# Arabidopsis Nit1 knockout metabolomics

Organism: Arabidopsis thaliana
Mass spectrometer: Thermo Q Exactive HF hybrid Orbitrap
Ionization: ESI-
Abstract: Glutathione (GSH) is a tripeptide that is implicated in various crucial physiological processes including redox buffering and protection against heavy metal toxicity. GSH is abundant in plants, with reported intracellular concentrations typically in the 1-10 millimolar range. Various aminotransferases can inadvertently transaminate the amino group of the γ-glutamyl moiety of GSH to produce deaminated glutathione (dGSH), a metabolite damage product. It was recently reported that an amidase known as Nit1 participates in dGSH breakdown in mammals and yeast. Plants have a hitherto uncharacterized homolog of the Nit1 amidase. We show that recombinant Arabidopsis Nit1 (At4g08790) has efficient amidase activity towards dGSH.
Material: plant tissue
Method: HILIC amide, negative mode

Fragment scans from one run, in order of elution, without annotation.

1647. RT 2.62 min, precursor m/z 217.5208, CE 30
# S (above 30% of base peak)
75.162	56.853	52.824

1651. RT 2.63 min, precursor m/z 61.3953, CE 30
# S (above 30% of base peak)
61.395
# M (5-30%)
61.578

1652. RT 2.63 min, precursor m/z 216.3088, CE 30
# S (above 30% of base peak)
188.893	124.890	61.987
# M (5-30%)
169.795	125.113

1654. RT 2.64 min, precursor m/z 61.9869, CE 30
# S (above 30% of base peak)
61.987

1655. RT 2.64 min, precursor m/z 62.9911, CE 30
# S (above 30% of base peak)
62.984
# M (5-30%)
62.991

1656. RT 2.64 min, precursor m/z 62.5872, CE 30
# S (above 30% of base peak)
61.987
# W (below 5%)
62.991	62.984

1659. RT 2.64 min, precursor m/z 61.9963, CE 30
# S (above 30% of base peak)
61.987

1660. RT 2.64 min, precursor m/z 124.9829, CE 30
# S (above 30% of base peak)
61.987

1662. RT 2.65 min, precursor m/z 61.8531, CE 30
# S (above 30% of base peak)
61.987

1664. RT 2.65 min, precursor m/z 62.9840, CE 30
# S (above 30% of base peak)
62.991	62.984

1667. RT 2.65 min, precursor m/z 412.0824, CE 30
# S (above 30% of base peak)
61.987

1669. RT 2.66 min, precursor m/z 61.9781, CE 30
# S (above 30% of base peak)
61.987

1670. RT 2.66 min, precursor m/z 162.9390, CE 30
# S (above 30% of base peak)
61.987
# M (5-30%)
116.920

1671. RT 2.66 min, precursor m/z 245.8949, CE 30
# S (above 30% of base peak)
245.895	199.901	61.987

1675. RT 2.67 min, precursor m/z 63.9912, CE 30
# S (above 30% of base peak)
63.991

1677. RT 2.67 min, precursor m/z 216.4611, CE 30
# S (above 30% of base peak)
188.894	137.023	127.860	124.890	113.984	111.876	111.008

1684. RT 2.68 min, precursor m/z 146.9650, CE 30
# S (above 30% of base peak)
61.987

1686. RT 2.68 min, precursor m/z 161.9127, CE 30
# S (above 30% of base peak)
161.913	115.920
# M (5-30%)
61.987

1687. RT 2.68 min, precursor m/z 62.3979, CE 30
# S (above 30% of base peak)
61.987

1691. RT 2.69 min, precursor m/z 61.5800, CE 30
# S (above 30% of base peak)
61.987

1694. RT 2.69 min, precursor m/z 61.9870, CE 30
# S (above 30% of base peak)
61.987

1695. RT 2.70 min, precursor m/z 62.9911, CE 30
# S (above 30% of base peak)
62.984
# M (5-30%)
62.991

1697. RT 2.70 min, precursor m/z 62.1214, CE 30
# S (above 30% of base peak)
61.987

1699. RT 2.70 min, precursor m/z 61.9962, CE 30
# S (above 30% of base peak)
61.987

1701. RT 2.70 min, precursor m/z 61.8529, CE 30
# S (above 30% of base peak)
61.987

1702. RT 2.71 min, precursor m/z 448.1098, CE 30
# S (above 30% of base peak)
61.987

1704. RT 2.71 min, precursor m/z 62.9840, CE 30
# S (above 30% of base peak)
62.991	62.984

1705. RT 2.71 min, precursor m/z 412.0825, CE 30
# S (above 30% of base peak)
61.987

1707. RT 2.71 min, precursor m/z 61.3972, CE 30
# S (above 30% of base peak)
61.855	61.582	61.578	61.399	61.395

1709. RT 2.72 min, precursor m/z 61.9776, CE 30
# S (above 30% of base peak)
61.987

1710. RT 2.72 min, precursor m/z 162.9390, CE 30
# S (above 30% of base peak)
61.987
# M (5-30%)
116.920

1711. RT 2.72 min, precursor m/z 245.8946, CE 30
# S (above 30% of base peak)
245.895	199.901	61.987

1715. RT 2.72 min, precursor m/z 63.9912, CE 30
# S (above 30% of base peak)
63.991

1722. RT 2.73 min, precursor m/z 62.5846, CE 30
# S (above 30% of base peak)
61.987
# W (below 5%)
62.991	62.984

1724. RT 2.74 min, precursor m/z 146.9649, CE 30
# S (above 30% of base peak)
61.987

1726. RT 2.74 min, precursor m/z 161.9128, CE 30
# S (above 30% of base peak)
115.920
# M (5-30%)
161.913	61.987

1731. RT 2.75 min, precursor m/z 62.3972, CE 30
# S (above 30% of base peak)
61.987

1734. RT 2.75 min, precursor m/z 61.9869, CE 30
# S (above 30% of base peak)
61.987

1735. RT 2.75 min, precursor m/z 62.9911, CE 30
# S (above 30% of base peak)
62.991	62.984

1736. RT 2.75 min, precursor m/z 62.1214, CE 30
# S (above 30% of base peak)
61.987

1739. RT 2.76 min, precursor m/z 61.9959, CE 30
# S (above 30% of base peak)
61.987

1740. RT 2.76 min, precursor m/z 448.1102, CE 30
# S (above 30% of base peak)
61.987

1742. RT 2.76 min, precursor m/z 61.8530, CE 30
# S (above 30% of base peak)
61.987

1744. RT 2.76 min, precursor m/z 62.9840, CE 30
# S (above 30% of base peak)
62.991	62.984

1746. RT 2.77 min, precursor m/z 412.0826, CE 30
# S (above 30% of base peak)
61.987
# W (below 5%)
187.033

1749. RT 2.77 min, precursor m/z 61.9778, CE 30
# S (above 30% of base peak)
61.987

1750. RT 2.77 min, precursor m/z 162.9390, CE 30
# S (above 30% of base peak)
61.987
# M (5-30%)
116.920

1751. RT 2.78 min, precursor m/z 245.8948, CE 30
# S (above 30% of base peak)
245.895	199.901	61.987

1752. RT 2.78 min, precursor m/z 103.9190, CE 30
# S (above 30% of base peak)
103.919
# W (below 5%)
103.940

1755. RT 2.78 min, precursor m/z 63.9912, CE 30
# S (above 30% of base peak)
63.991

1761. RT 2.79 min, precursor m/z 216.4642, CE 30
# S (above 30% of base peak)
188.894
# M (5-30%)
166.706	124.890	111.007	83.372	81.440

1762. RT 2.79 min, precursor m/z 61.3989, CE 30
# S (above 30% of base peak)
61.854	61.582	61.400	61.396
# M (5-30%)
61.727

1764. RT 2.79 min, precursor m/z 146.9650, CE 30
# S (above 30% of base peak)
61.987

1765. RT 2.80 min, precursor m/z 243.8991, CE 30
# S (above 30% of base peak)
243.899	197.906	61.987

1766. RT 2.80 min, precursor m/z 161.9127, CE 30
# S (above 30% of base peak)
161.913	115.920
# M (5-30%)
61.987

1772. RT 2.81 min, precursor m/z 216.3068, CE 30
# S (above 30% of base peak)
207.428	188.895	124.890	102.977	95.771	61.677	50.232

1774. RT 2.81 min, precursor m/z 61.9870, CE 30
# S (above 30% of base peak)
61.987

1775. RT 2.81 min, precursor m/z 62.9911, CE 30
# S (above 30% of base peak)
62.991	62.984

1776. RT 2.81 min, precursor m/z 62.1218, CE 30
# S (above 30% of base peak)
61.987

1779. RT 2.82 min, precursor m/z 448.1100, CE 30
# S (above 30% of base peak)
61.987

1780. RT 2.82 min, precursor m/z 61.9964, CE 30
# S (above 30% of base peak)
61.987

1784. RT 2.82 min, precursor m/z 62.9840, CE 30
# S (above 30% of base peak)
62.991	62.984

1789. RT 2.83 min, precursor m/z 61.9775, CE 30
# S (above 30% of base peak)
61.987

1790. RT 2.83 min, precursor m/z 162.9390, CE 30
# S (above 30% of base peak)
61.987
# M (5-30%)
116.920

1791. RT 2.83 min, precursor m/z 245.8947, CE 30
# S (above 30% of base peak)
245.895	199.901	61.987

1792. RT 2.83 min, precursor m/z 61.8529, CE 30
# S (above 30% of base peak)
61.987

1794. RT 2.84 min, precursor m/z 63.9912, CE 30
# S (above 30% of base peak)
63.991

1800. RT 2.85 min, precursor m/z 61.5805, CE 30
# S (above 30% of base peak)
61.987

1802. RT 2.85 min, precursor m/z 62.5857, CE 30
# S (above 30% of base peak)
61.987
# W (below 5%)
62.991	62.984

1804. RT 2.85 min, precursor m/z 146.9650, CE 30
# S (above 30% of base peak)
61.987

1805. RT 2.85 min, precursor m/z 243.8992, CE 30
# S (above 30% of base peak)
243.899	197.906	61.987

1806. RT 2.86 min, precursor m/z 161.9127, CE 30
# S (above 30% of base peak)
115.920
# M (5-30%)
161.913	61.987

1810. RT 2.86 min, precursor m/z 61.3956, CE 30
# S (above 30% of base peak)
61.853	61.394
# M (5-30%)
61.578	61.398

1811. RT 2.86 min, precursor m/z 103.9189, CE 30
# S (above 30% of base peak)
103.919
# W (below 5%)
72.008

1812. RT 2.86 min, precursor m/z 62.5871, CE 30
# S (above 30% of base peak)
61.987
# W (below 5%)
62.991	62.984

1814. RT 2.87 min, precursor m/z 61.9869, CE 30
# S (above 30% of base peak)
61.987

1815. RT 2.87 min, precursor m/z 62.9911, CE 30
# S (above 30% of base peak)
62.991	62.984

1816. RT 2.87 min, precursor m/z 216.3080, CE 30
# S (above 30% of base peak)
188.895	157.014	85.028	59.013
# M (5-30%)
124.890	80.096	61.018

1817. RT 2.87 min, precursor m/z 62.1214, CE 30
# S (above 30% of base peak)
61.987

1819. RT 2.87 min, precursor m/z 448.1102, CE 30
# S (above 30% of base peak)
61.987

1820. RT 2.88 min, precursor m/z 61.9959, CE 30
# S (above 30% of base peak)
61.987

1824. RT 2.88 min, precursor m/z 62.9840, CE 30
# S (above 30% of base peak)
62.991	62.984

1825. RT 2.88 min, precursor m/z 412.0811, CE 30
# S (above 30% of base peak)
61.987
# M (5-30%)
187.033

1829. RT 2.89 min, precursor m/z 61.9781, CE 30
# S (above 30% of base peak)
61.987

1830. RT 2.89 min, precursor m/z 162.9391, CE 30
# S (above 30% of base peak)
61.987
# M (5-30%)
116.920

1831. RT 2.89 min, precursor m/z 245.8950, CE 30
# S (above 30% of base peak)
245.895	199.901	61.987

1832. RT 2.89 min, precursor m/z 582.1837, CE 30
# S (above 30% of base peak)
61.987

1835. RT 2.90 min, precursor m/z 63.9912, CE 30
# S (above 30% of base peak)
63.991

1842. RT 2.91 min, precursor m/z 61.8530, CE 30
# S (above 30% of base peak)
61.987

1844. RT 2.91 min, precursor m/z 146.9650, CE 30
# S (above 30% of base peak)
61.987

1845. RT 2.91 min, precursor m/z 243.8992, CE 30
# S (above 30% of base peak)
243.899	197.906	61.987

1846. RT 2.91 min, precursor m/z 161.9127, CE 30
# S (above 30% of base peak)
115.920
# M (5-30%)
161.913	61.987

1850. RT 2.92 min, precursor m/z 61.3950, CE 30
# S (above 30% of base peak)
61.852	61.396
# M (5-30%)
61.856	61.724	61.578	61.392

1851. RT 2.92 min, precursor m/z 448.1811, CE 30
# S (above 30% of base peak)
61.987

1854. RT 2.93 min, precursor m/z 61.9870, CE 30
# S (above 30% of base peak)
61.987

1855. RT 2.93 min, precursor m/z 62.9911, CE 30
# S (above 30% of base peak)
62.991	62.984

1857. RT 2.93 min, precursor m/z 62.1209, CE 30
# S (above 30% of base peak)
61.987

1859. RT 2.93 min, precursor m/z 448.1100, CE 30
# S (above 30% of base peak)
61.987

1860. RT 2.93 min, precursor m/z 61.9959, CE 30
# S (above 30% of base peak)
61.987

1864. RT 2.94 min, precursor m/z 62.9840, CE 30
# S (above 30% of base peak)
62.984
# M (5-30%)
62.991
